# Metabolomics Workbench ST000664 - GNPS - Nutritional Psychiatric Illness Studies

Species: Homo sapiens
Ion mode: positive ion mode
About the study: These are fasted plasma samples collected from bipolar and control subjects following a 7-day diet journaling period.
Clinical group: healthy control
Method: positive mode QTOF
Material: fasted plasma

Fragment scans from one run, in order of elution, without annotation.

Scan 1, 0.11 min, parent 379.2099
(379.211 169); (275.007 120); (258.957 235); (258.942 111); (256.964 352); (232.962 178); (214.953 1000); (196.942 122); (172.943 120); (149.023 478)

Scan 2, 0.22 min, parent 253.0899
(236.157 11); (195.024 1000); (152.981 25); (134.970 51); (116.961 621); (114.946 26); (88.931 30); (59.059 366)

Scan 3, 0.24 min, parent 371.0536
(371.052 1000); (311.004 206); (310.916 172); (292.999 305); (268.265 372); (232.984 292); (195.036 512); (129.055 129); (116.968 344); (59.062 581)

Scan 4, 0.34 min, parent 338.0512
(285.030 128); (283.034 36); (232.030 74); (179.029 978); (177.033 1000); (105.084 34); (90.056 32); (88.059 191); (73.030 42); (71.034 216)

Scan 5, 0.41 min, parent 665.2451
(665.253 1000); (629.218 187); (564.920 167); (529.207 209); (484.929 247); (316.921 267); (315.134 228); (292.877 309); (234.917 169); (136.941 224)

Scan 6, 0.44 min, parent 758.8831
(758.881 1000); (660.903 235); (578.903 602); (562.937 197); (496.900 207); (480.926 477); (398.925 195); (316.921 630); (300.946 326); (218.943 223)

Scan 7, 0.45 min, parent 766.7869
(766.791 1000); (668.801 292); (586.808 372); (570.834 569); (488.831 342); (472.855 371); (316.921 199); (308.851 234); (292.873 638); (234.916 154)

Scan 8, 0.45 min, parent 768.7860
(768.785 1000); (670.823 523); (588.805 553); (572.828 427); (490.831 214); (474.854 377); (392.904 468); (332.897 220); (294.873 479); (292.874 269)

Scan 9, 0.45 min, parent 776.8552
(776.854 1000); (678.879 354); (596.873 654); (594.879 261); (580.896 446); (578.908 234); (498.899 405); (496.897 364); (318.919 448); (316.920 488)

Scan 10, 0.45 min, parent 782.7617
(782.753 1000); (610.853 227); (602.778 432); (586.808 825); (504.806 393); (488.830 720); (332.898 259); (308.849 517); (292.876 363); (234.918 217)

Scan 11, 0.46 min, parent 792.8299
(792.837 1000); (612.852 768); (596.874 920); (514.873 789); (498.901 429); (334.896 430); (332.893 466); (318.920 511); (316.923 731); (234.919 464)

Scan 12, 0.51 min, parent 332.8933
(272.945 131); (251.043 19); (235.049 19); (234.919 771); (176.879 89); (138.939 22); (136.940 1000); (59.059 33)

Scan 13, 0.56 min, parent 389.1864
(389.189 1000); (371.054 201); (331.041 61); (195.037 404); (122.067 51); (121.066 55); (116.969 113); (107.078 100); (106.073 375); (105.070 458)

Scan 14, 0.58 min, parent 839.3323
(839.338 116); (453.167 1000); (425.136 304)

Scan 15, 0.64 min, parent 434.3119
(434.311 439); (417.217 1000); (283.144 62); (282.140 47); (136.084 106); (135.081 169); (121.093 62); (120.090 266); (119.086 404); (59.063 57)

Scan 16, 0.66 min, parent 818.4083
(818.407 213); (432.238 470); (415.211 1000); (404.205 159); (397.202 17); (387.181 263); (281.139 52); (267.125 21); (135.081 24); (119.086 106)

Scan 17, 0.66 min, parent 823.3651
(823.361 340); (453.168 39); (437.192 1000); (416.230 12); (409.162 306)

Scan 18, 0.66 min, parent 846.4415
(846.439 170); (432.238 443); (415.211 1000); (397.200 16); (295.117 16); (281.139 70); (135.081 31); (119.087 112)

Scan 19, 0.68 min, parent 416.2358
(296.120 13); (282.143 26); (136.085 48); (135.081 75); (133.066 20); (120.090 612); (119.087 1000); (117.070 18); (107.086 21); (91.055 27)

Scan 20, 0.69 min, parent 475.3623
(475.363 476); (473.741 47); (458.218 37); (416.216 41); (376.260 427); (307.104 23); (119.086 52); (100.113 47); (60.066 151); (59.063 1000)

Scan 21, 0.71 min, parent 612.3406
(612.332 654); (565.136 65); (552.137 440); (454.174 81); (453.169 152); (237.085 72); (198.127 1000); (196.039 143); (195.037 289); (116.965 68)

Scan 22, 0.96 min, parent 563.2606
(545.432 57); (527.303 78); (521.308 343); (519.133 63); (503.304 895); (485.293 61); (459.181 89); (416.198 63); (195.034 193); (59.063 1000)

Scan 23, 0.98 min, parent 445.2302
(445.234 1000); (427.323 44); (410.329 27); (409.311 29); (400.219 20); (400.199 24); (391.356 20); (364.328 27); (344.135 27); (59.063 269)

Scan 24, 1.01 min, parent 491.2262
(491.230 1000); (473.362 143); (455.352 51); (437.344 39); (431.337 26); (431.247 40); (427.936 23); (403.358 38); (195.035 28); (59.062 265)

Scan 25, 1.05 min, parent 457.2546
(457.256 1000); (440.346 44); (440.273 62); (422.335 82); (396.988 53); (337.204 75); (161.131 128); (133.101 45); (119.086 44); (59.062 276)

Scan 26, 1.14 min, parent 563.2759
(563.273 1000); (527.305 32); (505.297 22); (503.298 105); (502.906 17); (441.314 37); (419.164 20); (403.210 20); (195.034 46); (59.064 109)

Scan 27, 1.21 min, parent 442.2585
(442.256 390); (425.292 76); (397.199 1000); (263.128 851); (207.100 52); (199.109 29); (135.079 79); (133.067 23); (129.058 22); (119.086 104)

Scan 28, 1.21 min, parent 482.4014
(482.400 1000); (465.373 327); (465.349 446); (447.344 474); (429.330 324); (401.340 326); (283.177 491); (279.233 200); (184.074 481); (133.084 181)

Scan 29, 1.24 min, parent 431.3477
(431.348 1000); (414.298 113); (413.341 54); (283.166 21); (237.081 256); (195.035 141); (149.125 15); (133.102 14); (116.970 60); (59.062 675)

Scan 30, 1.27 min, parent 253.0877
(253.090 82); (236.173 16); (195.036 1000); (152.988 23); (134.979 58); (116.968 663); (114.951 24); (88.936 13); (59.063 374)

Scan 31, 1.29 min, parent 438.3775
(438.372 1000); (421.348 511); (403.327 174); (403.307 82); (392.353 72); (385.312 337); (375.335 70); (319.195 65); (239.147 919); (133.087 240)

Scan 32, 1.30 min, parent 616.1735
(616.177 1000); (557.213 10); (557.160 162); (498.143 32)

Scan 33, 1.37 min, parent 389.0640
(389.066 79); (371.055 208); (354.270 12); (329.000 13); (223.062 20); (195.036 1000); (152.990 23); (134.977 30); (116.967 301)

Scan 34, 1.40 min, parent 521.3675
(519.677 42); (503.332 456); (444.258 22); (338.276 43); (185.077 267); (184.074 1000); (125.000 65); (105.111 59); (104.108 223); (86.098 44)

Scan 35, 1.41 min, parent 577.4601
(577.458 1000); (560.386 37); (560.369 25); (559.480 49); (559.387 49); (517.246 36); (456.189 50); (195.034 36); (116.968 23); (59.063 196)

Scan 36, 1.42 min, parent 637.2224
(637.222 1000); (620.430 120); (619.423 39); (581.240 17); (577.403 27); (577.383 44); (559.366 21); (539.819 17); (293.238 22); (59.063 93)

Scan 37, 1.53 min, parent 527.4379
(527.437 1000); (510.405 17); (509.300 18); (467.129 14); (386.269 15); (328.204 41); (327.202 37); (313.278 11); (177.111 14); (59.063 315)

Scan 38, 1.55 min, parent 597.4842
(597.477 1000); (580.166 323); (579.489 28); (524.119 40); (524.097 100); (523.100 36); (517.357 24); (477.145 21); (195.034 21); (59.063 189)

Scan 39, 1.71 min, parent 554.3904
(554.392 122); (496.339 1000); (478.327 57); (184.074 111); (104.107 31)

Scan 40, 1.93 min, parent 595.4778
(595.485 232); (578.475 106); (577.479 937); (560.477 152); (559.469 528); (535.201 858); (496.332 171); (401.193 1000); (314.992 108); (195.036 113)

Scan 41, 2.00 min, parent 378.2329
(378.233 214); (337.207 211); (320.199 102); (319.197 1000); (318.185 51); (297.009 74); (279.096 72); (257.975 28); (256.964 20); (217.131 28)

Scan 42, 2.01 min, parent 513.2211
(513.223 1000); (495.353 58); (478.397 82); (461.946 51); (460.390 59); (319.196 122); (251.000 75); (232.983 156); (195.038 74); (184.077 63)

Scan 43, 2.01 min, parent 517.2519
(517.245 1000); (458.300 147); (458.284 147); (397.182 182); (307.115 160); (293.104 157); (195.033 192); (133.060 158); (119.085 676); (105.071 152)

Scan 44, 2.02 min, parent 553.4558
(553.458 1000); (536.448 65); (518.385 127); (510.281 63); (493.305 93); (297.239 72); (238.161 86); (223.171 83); (195.037 137); (59.063 408)

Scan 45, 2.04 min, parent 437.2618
(437.260 1000); (420.277 183); (391.361 294); (377.248 147); (337.210 179); (319.197 866); (316.998 382); (256.965 354); (195.033 175); (59.063 901)

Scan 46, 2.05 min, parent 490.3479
(490.349 1000); (473.359 125); (473.264 21); (455.364 21); (455.345 92); (437.337 86); (238.190 27); (205.157 25); (133.090 79); (59.065 241)

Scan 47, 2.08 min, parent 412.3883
(412.388 1000); (395.218 35); (352.042 61); (311.016 38); (293.008 160); (232.981 39); (218.018 70); (217.019 110); (100.115 73); (59.063 607)

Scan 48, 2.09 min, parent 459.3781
(459.373 1000); (413.339 95); (396.355 47); (371.171 45); (59.063 599)

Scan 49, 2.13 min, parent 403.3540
(403.357 1000); (357.145 32); (337.145 16); (247.227 53); (217.010 37); (199.146 48); (95.088 74); (93.071 16); (81.068 15); (55.056 19)

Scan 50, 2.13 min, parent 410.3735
(410.373 1000); (393.312 20); (393.224 63); (375.245 23); (352.326 38); (279.164 17); (261.145 13); (149.022 186); (59.063 601); (57.073 16)

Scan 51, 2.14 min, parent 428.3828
(428.382 1000); (411.317 871); (393.336 979); (375.325 553); (369.214 578); (325.329 271); (308.195 170); (285.172 145); (59.071 116); (59.062 712)

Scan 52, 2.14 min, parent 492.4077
(475.378 539); (475.296 1000); (439.349 114); (419.236 575); (363.170 792); (307.108 540); (251.202 519); (251.048 353); (223.167 171); (195.137 104)

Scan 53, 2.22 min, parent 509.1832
(509.183 1000); (453.120 247); (397.056 48); (321.039 36); (321.023 37); (279.117 39); (223.051 92); (184.074 38); (159.079 29); (104.107 66)

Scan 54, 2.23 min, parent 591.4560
(591.457 1000); (574.451 79); (556.446 60); (538.434 29); (533.350 50); (533.277 32); (531.165 60); (339.251 94); (60.065 69); (59.063 623)

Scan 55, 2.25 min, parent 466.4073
(466.405 874); (449.359 671); (431.353 1000); (413.342 950); (403.359 833); (389.343 222); (319.273 116); (315.239 110); (305.247 108); (279.232 203)

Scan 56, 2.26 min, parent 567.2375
(567.235 1000); (549.456 17); (549.409 17); (532.447 49); (531.309 16); (514.419 16); (509.177 21); (195.035 23); (119.089 18); (59.063 234)

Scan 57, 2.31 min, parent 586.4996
(586.491 509); (569.476 591); (551.459 321); (533.457 254); (317.268 704); (299.259 452); (281.248 1000); (279.231 321); (263.238 194); (253.217 185)

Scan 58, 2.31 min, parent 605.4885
(605.482 1000); (588.301 25); (587.466 25); (587.447 62); (547.436 54); (547.370 36); (485.179 34); (411.050 99); (217.018 60); (59.063 132)

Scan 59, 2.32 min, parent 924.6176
(924.617 169); (668.289 90); (667.280 64); (595.496 45); (412.044 74); (411.045 323); (394.355 1000); (377.326 713); (217.017 88); (195.124 327)

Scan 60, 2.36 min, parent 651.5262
(651.523 1000); (607.391 21); (593.481 41); (591.388 46); (489.226 21); (457.330 54); (217.021 14); (185.074 17); (184.074 54); (59.063 133)

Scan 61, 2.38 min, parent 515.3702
(515.366 1000); (453.219 87); (411.176 46); (411.160 52); (291.191 35); (273.183 211); (265.177 284); (247.167 120); (217.021 34); (195.034 28)

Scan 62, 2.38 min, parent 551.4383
(551.437 612); (534.293 1000); (414.195 168); (413.337 111); (313.205 132); (295.195 436); (238.166 87); (120.089 102); (119.086 263); (59.062 90)

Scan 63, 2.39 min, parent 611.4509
(611.450 110); (594.479 599); (576.472 1000); (558.458 311); (551.434 428); (404.360 163); (295.226 124); (295.193 317); (280.236 151); (279.231 249)

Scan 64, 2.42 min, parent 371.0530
(371.052 1000); (329.007 231); (311.012 61); (310.997 118); (268.962 102); (268.258 102); (232.978 68); (195.036 789); (116.967 313); (59.063 243)

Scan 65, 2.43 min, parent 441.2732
(423.389 80); (406.345 52); (405.362 222); (381.239 379); (381.000 101); (364.149 99); (339.221 239); (321.207 1000); (311.251 69); (59.063 323)

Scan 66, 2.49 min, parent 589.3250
(589.325 1000); (572.495 21); (547.355 9); (546.352 13); (531.272 11); (395.071 12); (300.262 9); (282.251 13); (281.249 15); (59.063 142)

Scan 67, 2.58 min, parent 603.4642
(603.463 875); (545.416 16); (543.247 19); (339.220 169); (321.210 1000)

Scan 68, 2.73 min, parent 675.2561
(675.260 1000); (602.376 116); (546.313 276); (545.314 100); (528.301 142); (490.252 105); (472.242 76); (416.177 75); (324.189 80); (323.186 90)

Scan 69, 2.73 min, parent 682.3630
(682.362 1000); (680.179 5); (637.301 202); (622.325 6); (581.240 128); (525.181 20); (469.114 6); (393.082 9)

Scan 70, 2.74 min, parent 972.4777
(972.479 184); (654.331 263); (638.310 18); (637.304 1000); (581.242 155); (525.183 17)

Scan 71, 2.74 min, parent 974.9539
(974.958 541); (966.447 46); (659.284 731); (654.328 145); (641.313 20); (639.315 68); (638.303 99); (637.303 1000); (581.242 152); (525.186 25)

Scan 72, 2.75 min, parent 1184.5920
(1184.590 429); (854.328 150); (853.313 81); (659.287 141); (637.303 94); (548.298 115); (531.274 1000); (397.198 57); (307.116 27); (119.086 42)

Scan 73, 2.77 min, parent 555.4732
(555.471 1000); (537.447 111); (497.273 185); (451.241 131); (377.191 58); (372.099 182); (356.081 195); (224.062 67); (223.063 63); (59.062 161)

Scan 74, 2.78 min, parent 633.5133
(633.515 1000); (615.435 27); (598.137 16); (513.237 10); (355.213 12); (353.201 16); (59.063 154)

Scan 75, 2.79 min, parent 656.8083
(656.804 50); (640.309 128); (639.310 1000); (637.305 215); (584.247 42); (583.247 421); (582.247 99); (581.244 74); (527.189 84); (526.182 58)

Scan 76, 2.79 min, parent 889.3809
(889.393 125); (831.340 29); (831.301 17); (695.354 306); (253.091 1000); (195.036 241); (116.970 21); (59.063 44)

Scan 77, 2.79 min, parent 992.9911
(992.997 152); (695.352 751); (695.327 170); (662.302 155); (661.296 318); (660.299 153); (654.339 195); (637.304 1000); (581.258 163); (581.229 125)

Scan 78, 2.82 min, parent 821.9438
(821.940 125); (660.295 24); (659.288 1000); (656.806 267); (654.326 156); (648.293 51); (638.312 28); (637.306 856); (581.245 127); (491.335 23)

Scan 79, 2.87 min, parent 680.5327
(515.397 522); (350.258 495); (349.315 562); (348.312 421); (333.289 665); (332.286 1000); (331.284 806); (315.281 445); (314.278 812); (313.273 561)

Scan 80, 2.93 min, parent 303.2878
(303.286 1000); (286.216 243); (285.101 162); (107.070 470); (85.099 44)

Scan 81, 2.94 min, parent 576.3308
(576.328 545); (559.301 240); (558.461 147); (558.432 70); (531.269 1000); (397.202 180); (263.127 149); (147.119 55); (133.067 92); (119.086 330)

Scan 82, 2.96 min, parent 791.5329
(791.542 828); (773.563 34); (773.487 44); (731.384 156); (597.443 1000); (597.300 143); (461.361 68); (461.209 79); (195.036 971); (116.969 62)

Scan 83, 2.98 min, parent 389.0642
(389.068 73); (371.056 207); (329.006 12); (195.036 1000); (152.988 19); (134.978 43); (116.968 294)

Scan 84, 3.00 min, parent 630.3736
(630.376 1000); (613.472 24); (567.398 22); (531.272 510); (411.191 31); (397.196 51); (263.125 37); (133.065 34); (119.085 109); (100.113 151)

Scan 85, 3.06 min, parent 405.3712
(405.369 1000); (388.168 54); (387.330 82); (353.273 104); (209.148 40); (195.039 251); (165.163 71); (133.106 80); (95.084 27); (59.061 64)

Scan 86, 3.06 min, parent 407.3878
(407.382 1000); (251.160 94); (200.184 126); (111.120 125); (97.098 204); (95.088 116); (93.069 114); (85.101 123); (85.067 109); (69.073 99)

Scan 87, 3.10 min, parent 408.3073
(408.307 747); (406.292 185); (362.305 186); (266.173 381); (250.178 1000); (221.174 709); (220.169 90); (206.151 124); (178.119 96); (81.020 137)

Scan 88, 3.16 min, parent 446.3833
(446.382 1000); (429.404 35); (317.264 19); (299.249 98); (281.246 81); (235.238 35); (165.091 33); (121.103 37); (60.068 66); (59.063 299)

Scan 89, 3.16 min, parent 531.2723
(531.272 1000); (411.181 88); (397.200 103); (307.115 31); (263.128 84); (261.109 25); (243.104 18); (235.146 15); (133.065 101); (119.086 482)

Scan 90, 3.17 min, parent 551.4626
(551.462 782); (533.457 771); (515.441 231); (497.441 96); (379.277 155); (373.311 56); (279.239 81); (195.036 1000); (184.071 39); (116.969 109)

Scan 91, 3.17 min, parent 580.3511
(580.358 225); (562.499 47); (562.475 14); (545.450 17); (195.036 1000); (152.996 11); (134.980 17); (116.969 73)

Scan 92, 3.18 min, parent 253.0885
(195.037 1000); (152.989 22); (134.980 52); (116.968 649); (114.953 24); (88.938 27); (59.063 347)

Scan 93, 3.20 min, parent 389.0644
(389.063 75); (371.054 221); (329.012 17); (195.036 1000); (152.989 20); (134.979 35); (116.968 255)

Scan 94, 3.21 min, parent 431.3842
(431.384 688); (321.207 72); (244.186 54); (237.082 1000); (195.036 665); (177.019 34); (163.146 35); (134.978 63); (116.968 231); (59.062 89)

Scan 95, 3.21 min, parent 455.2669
(455.268 690); (420.379 42); (397.323 75); (395.268 70); (395.244 237); (339.223 157); (335.057 56); (321.211 1000); (261.112 141); (233.002 57)

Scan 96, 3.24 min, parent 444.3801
(444.380 1000); (384.254 289); (342.235 99); (341.229 128); (324.230 477); (323.225 174); (310.216 263); (309.214 111); (100.114 123); (59.063 632)

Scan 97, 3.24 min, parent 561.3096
(561.311 292); (543.472 21); (525.468 12); (519.295 15); (501.278 20); (441.201 10); (367.281 109); (217.018 1000)

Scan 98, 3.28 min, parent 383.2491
(383.247 167); (341.236 237); (327.220 11); (324.231 18); (323.225 1000); (322.214 23); (309.213 25); (98.974 14); (81.072 14)

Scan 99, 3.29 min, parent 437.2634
(437.261 1000); (420.360 52); (419.354 138); (419.319 69); (396.272 100); (396.252 301); (384.331 66); (338.199 124); (256.964 81); (59.062 554)

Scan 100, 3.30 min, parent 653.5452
(653.544 1000); (600.494 43); (593.429 43); (459.311 28); (459.237 37); (369.278 34); (368.275 59); (367.280 25); (309.130 23); (59.062 87)
